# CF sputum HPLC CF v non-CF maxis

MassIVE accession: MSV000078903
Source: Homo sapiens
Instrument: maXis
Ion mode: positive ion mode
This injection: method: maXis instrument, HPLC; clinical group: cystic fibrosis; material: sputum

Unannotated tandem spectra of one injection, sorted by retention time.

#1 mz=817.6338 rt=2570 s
146.9845, 38; 158.9629, 51; 164.0072, 20; 184.0768, 41; 220.9568, 20; 221.1726, 25; 226.9504, 100; 227.9585, 22; 294.9378, 15; 362.9299, 32; 375.0876, 24; 393.2924, 22; 425.7743, 33; 430.9182, 45; 431.3428, 20; 437.2285, 23; 545.1507, 20; 566.8857, 28; 567.8870, 21; 583.8837, 38; 673.5574, 24; 725.5488, 13; 726.5662, 22; 746.5043, 35; 747.5056, 33; 754.5250, 20; 761.5272, 22; 815.5936, 20

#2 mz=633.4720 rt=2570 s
127.0538, 2; 139.1451, 3; 158.9658, 25; 160.9687, 2; 179.1308, 2; 187.0038, 2; 187.1289, 3; 208.9576, 3; 210.9019, 2; 226.9519, 100; 227.9579, 5; 228.9551, 4; 242.9327, 2; 294.9352, 7; 338.1455, 2; 362.9263, 8; 363.9325, 2; 371.2394, 2; 430.9067, 4; 538.3807, 2; 546.4838, 2; 565.3032, 2; 613.3983, 2; 630.4086, 2; 630.9478, 2; 631.1691, 11

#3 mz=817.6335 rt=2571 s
184.0738, 43; 185.9856, 29; 226.9531, 100; 261.9323, 28; 265.9762, 30; 270.9705, 26; 294.9566, 30; 325.1340, 30; 362.9285, 32; 364.9232, 25; 394.3025, 34; 401.9346, 25; 406.9536, 26; 430.9188, 32; 433.2899, 29; 498.9054, 33; 545.1509, 25; 673.5184, 22; 722.4886, 28; 746.5229, 88; 747.5049, 37; 749.5074, 21; 815.1794, 26; 815.5153, 17

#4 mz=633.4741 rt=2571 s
90.9778, 4; 155.0660, 3; 158.9655, 40; 159.9721, 3; 226.8051, 3; 226.9525, 100; 227.9541, 2; 292.9251, 3; 294.9354, 11; 294.9736, 3; 295.9465, 4; 335.1835, 3; 362.9278, 13; 363.9288, 5; 364.9269, 3; 375.1878, 3; 393.1703, 3; 412.4049, 3; 417.3290, 3; 430.9192, 7; 432.2353, 3; 567.2951, 3; 629.8947, 3; 631.1747, 17; 631.3901, 2; 631.4533, 2; 631.5143, 3

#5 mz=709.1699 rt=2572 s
153.0057, 20; 157.0803, 23; 158.9619, 41; 184.0727, 100; 185.0619, 19; 197.9753, 21; 200.9460, 20; 226.9535, 32; 242.9307, 29; 280.1776, 22; 294.9343, 30; 301.2129, 18; 313.2145, 21; 319.2281, 21; 328.1486, 21; 341.3006, 20; 352.2365, 20; 365.2650, 21; 366.2879, 28; 369.1885, 19; 407.7669, 20; 423.8730, 20; 437.1820, 16; 449.1729, 19; 511.3666, 20; 513.2263, 22; 525.3459, 22; 641.4719, 44; 642.4894, 14; 678.5977, 21; 706.1342, 34; 707.1758, 14

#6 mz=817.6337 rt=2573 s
184.0713, 34; 211.1185, 21; 226.9525, 100; 250.1875, 21; 270.9739, 14; 294.9384, 35; 311.9420, 25; 362.9280, 21; 363.9514, 29; 383.2988, 20; 425.1878, 22; 430.9170, 31; 449.1966, 24; 449.3058, 26; 469.3004, 28; 475.1154, 20; 475.9391, 24; 481.3064, 21; 727.7349, 20; 746.4973, 44; 746.5939, 14; 747.5080, 15; 759.5486, 18; 761.5378, 18; 763.5352, 20; 797.4979, 23; 814.6344, 20; 815.2054, 13

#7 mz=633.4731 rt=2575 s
135.9297, 2; 158.9632, 15; 176.9685, 2; 177.1087, 2; 226.9515, 100; 227.2330, 2; 227.9561, 6; 228.9563, 2; 294.9399, 4; 362.9270, 4; 631.1686, 17; 631.2324, 5

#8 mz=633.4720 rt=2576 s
90.9764, 2; 95.0862, 2; 158.9648, 31; 226.9516, 100; 227.9567, 3; 228.9643, 4; 229.9567, 2; 264.1668, 3; 294.9419, 4; 295.9390, 4; 362.9231, 11; 430.9184, 3; 577.3304, 2; 631.1750, 12; 631.7421, 3

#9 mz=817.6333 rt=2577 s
96.0853, 30; 146.9846, 24; 158.9610, 21; 176.0656, 26; 184.0712, 19; 226.9494, 100; 273.1739, 24; 362.9236, 86; 363.9746, 26; 384.3196, 24; 389.2501, 25; 401.2218, 23; 430.9139, 18; 443.2583, 25; 449.3568, 25; 453.3313, 30; 471.2712, 23; 499.8890, 25; 535.8655, 29; 666.4719, 23; 746.4845, 50; 747.5079, 54; 748.5066, 35; 789.8982, 23; 815.5174, 20

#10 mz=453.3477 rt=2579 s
185.1544, 2; 187.0369, 100; 188.0408, 10; 205.0469, 11; 255.2031, 2; 413.2776, 2

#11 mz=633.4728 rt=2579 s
90.9780, 5; 152.8042, 3; 158.9656, 15; 162.9448, 3; 223.0543, 3; 224.7708, 2; 226.9521, 100; 227.9537, 7; 228.9525, 3; 242.9298, 2; 294.9360, 5; 362.9258, 10; 379.1340, 2; 383.0928, 3; 430.9218, 3; 431.9379, 3; 434.1348, 3; 497.3052, 2; 546.8561, 2; 558.6489, 2; 631.1724, 14

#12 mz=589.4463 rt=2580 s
104.1046, 66; 160.9762, 63; 193.0743, 58; 198.9864, 55; 204.0835, 50; 225.0509, 53; 226.9577, 50; 315.2020, 55; 315.9578, 61; 329.2479, 55; 348.2553, 61; 357.2766, 53; 361.3089, 58; 477.2890, 63; 502.8845, 53; 533.5984, 53; 549.4250, 61; 555.3593, 53; 556.8314, 53; 586.5463, 42; 587.1633, 37; 587.4008, 37; 587.4625, 100
